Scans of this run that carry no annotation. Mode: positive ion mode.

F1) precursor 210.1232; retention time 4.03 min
#m/z,Relative intensity
210.123,999
168.113,351
56.049,273
97.076,227
182.128,220
58.065,217
151.086,213
70.065,208
150.102,207
192.112,202
83.060,186
167.117,177
139.086,170
72.081,169

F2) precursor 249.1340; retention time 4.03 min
#m/z,Relative intensity
249.133,999
207.123,341
97.076,235
56.049,232
221.139,222
83.060,203
58.065,193
124.086,189
109.076,185
111.091,172
166.097,164
222.159,159
189.113,158
136.086,157

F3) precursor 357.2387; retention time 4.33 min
#m/z,Relative intensity
73.028,999
81.070,955
69.070,952
109.101,798
59.049,706
93.069,700
249.184,689
95.085,689
57.070,681
256.112,543
87.044,536
125.096,499
89.059,477
135.117,475

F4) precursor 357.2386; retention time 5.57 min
#m/z,Relative intensity
57.070,999
70.065,978
69.070,906
59.049,902
334.951,878
86.096,750
73.028,694
81.070,661
87.044,653
95.085,615
71.085,504
279.842,492
121.101,473
109.101,466

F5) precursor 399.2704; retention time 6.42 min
#m/z,Relative intensity
399.271,999
388.920,21
232.927,21
216.950,17
274.940,16
234.961,16
256.930,16
90.976,14
389.920,13
214.918,10
370.911,10
250.939,10
84.959,9
257.932,7

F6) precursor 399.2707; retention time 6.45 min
#m/z,Relative intensity
399.271,999
274.941,21
216.950,17
232.927,16
388.920,13
90.976,11
256.930,11
370.910,11
214.918,11
234.960,10
59.049,8
69.070,7
95.085,7
194.935,7

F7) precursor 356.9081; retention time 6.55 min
#m/z,Relative intensity
220.934,999
90.976,921
288.921,78

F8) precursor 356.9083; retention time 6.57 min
#m/z,Relative intensity
220.934,999
90.976,890
288.922,94
216.950,40

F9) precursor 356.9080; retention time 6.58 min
#m/z,Relative intensity
220.934,999
90.976,767
288.921,102
106.950,41

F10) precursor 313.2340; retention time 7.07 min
#m/z,Relative intensity
313.234,999
73.028,48
143.106,44
244.946,37
57.070,35
91.054,33
232.924,33
123.080,32
308.898,30
267.928,27
223.062,25
221.930,25
95.085,23
191.142,22

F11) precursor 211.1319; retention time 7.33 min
#m/z,Relative intensity
193.122,999
144.065,940
86.096,934
95.085,704
57.070,687
125.059,582
71.049,551
184.991,539
99.044,496
133.101,480
175.111,455
151.111,452
165.127,449
123.080,438

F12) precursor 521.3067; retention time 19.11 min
#m/z,Relative intensity
521.306,999
81.069,41
70.065,39
57.924,38
69.070,34
125.096,33
109.101,31
58.035,29
75.044,25
300.060,25
119.085,24
133.101,23
217.998,19
93.069,19

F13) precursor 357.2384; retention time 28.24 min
#m/z,Relative intensity
109.101,999
59.049,933
95.085,887
87.044,872
69.070,750
135.117,746
107.085,726
149.132,693
73.028,676
74.096,658
89.060,654
249.184,641
119.085,590
137.095,589

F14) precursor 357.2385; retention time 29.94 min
#m/z,Relative intensity
69.070,999
57.070,836
95.085,760
311.268,670
59.049,649
81.070,647
106.050,597
74.096,578
83.085,502
249.185,498
133.086,457
149.132,444
87.044,413
121.101,411

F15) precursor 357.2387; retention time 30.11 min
#m/z,Relative intensity
95.085,999
73.028,936
91.057,807
87.044,757
81.070,698
256.111,673
59.049,668
120.065,656
57.070,654
69.070,640
249.184,629
161.132,582
147.116,570
89.059,546

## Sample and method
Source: Archangium primigenium
MS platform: Orbitrap Fusion
Method: Orbitrap Fusion
Title: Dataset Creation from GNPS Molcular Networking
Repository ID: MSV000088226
